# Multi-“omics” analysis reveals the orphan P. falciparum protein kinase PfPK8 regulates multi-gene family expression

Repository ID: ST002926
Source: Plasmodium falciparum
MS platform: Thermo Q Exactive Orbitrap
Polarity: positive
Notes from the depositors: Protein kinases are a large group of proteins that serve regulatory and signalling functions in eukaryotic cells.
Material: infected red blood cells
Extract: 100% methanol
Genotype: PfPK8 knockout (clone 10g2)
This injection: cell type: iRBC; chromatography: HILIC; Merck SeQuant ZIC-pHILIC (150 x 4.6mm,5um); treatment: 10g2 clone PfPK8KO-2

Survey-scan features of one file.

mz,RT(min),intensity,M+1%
545.044,16.11,2.7e5,-
200.068,16.11,1.4e5,-
156.090,16.11,1.4e5,-
324.059,16.13,7.0e5,11
469.050,16.13,4.1e5,18
632.076,16.13,2.3e5,-
112.051,16.13,1.5e5,-
186.016,16.16,1.3e6,-
207.998,16.16,2.4e5,-
263.013,16.16,1.9e5,-
460.167,16.16,1.4e5,-
185.116,16.18,2.9e5,28
116.011,16.18,1.7e5,-
120.966,16.18,1.4e5,-
567.023,16.18,1.3e5,-
404.189,16.20,2.9e5,31
664.995,16.20,1.2e5,-
546.241,16.22,1.5e5,-
290.146,16.23,1.3e5,-
487.108,16.25,1.1e5,-
191.066,16.26,1.3e6,8
142.589,16.26,4.3e5,-
213.048,16.26,2.1e5,-
411.113,16.29,3.0e5,-
100.112,16.29,2.5e5,-
480.261,16.30,2.1e5,67
442.147,16.32,4.1e5,-
215.006,16.32,1.9e5,-
257.150,16.32,1.4e5,-
389.254,16.32,1.4e5,-
134.045,16.33,9.8e5,5
199.032,16.33,5.2e5,-
214.091,16.33,4.4e5,-
284.122,16.33,2.1e5,-
376.182,16.33,2.0e5,-
289.162,16.33,1.9e5,-
159.040,16.33,1.7e5,-
295.093,16.33,1.5e5,-
307.213,16.33,1.3e5,24
340.327,16.33,1.1e5,-
235.129,16.35,1.2e5,-
163.075,16.38,1.2e5,-
305.098,16.40,4.3e5,19
130.966,16.40,1.7e5,-
120.966,16.40,1.5e5,-
386.047,16.42,4.7e5,-
152.056,16.42,1.5e5,-
303.048,16.42,1.4e5,-
200.076,16.43,1.4e5,-
320.109,16.45,1.2e5,-
298.096,16.47,3.2e5,-
261.156,16.49,3.5e5,-
250.093,16.49,2.4e5,-
443.135,16.49,1.4e5,-
136.062,16.49,1.1e5,-
277.103,16.50,1.4e6,12
372.545,16.50,1.3e6,-
441.110,16.50,5.4e5,18
285.145,16.50,2.4e5,-
138.055,16.50,1.8e5,-
300.108,16.50,1.8e5,-
864.038,16.50,1.3e5,-
434.187,16.50,1.2e5,-
212.074,16.50,1.1e5,-
340.217,16.52,4.9e5,42
340.225,16.52,3.1e5,-
373.047,16.52,2.8e5,-
340.315,16.52,2.3e5,-
766.065,16.52,1.5e5,-
842.058,16.52,1.2e5,-
374.105,16.54,1.7e5,-
288.129,16.54,1.6e5,-
298.993,16.54,1.5e5,-
261.037,16.55,5.9e5,6
225.016,16.55,3.6e5,-
196.105,16.55,1.6e5,-
293.084,16.55,1.5e5,-
234.145,16.57,1.2e6,11
278.063,16.57,7.5e5,5
283.019,16.57,7.4e5,8
325.160,16.57,4.2e5,-
127.039,16.57,1.6e5,-
585.244,16.57,1.4e5,45
396.138,16.59,2.6e5,20
521.065,16.59,1.7e5,-
291.130,16.60,3.4e5,-
243.026,16.64,5.9e5,-
204.027,16.64,1.3e5,-
304.161,16.65,5.9e5,11
187.000,16.65,4.0e5,-
377.166,16.65,2.8e5,18
208.982,16.67,1.7e5,-
391.181,16.67,1.4e5,-
142.948,16.67,1.2e5,-
260.053,16.69,3.7e5,-
265.008,16.71,1.8e5,-
360.140,16.72,1.5e5,-
306.093,16.72,1.3e5,-
290.098,16.74,1.8e5,-
277.032,16.74,1.7e5,-
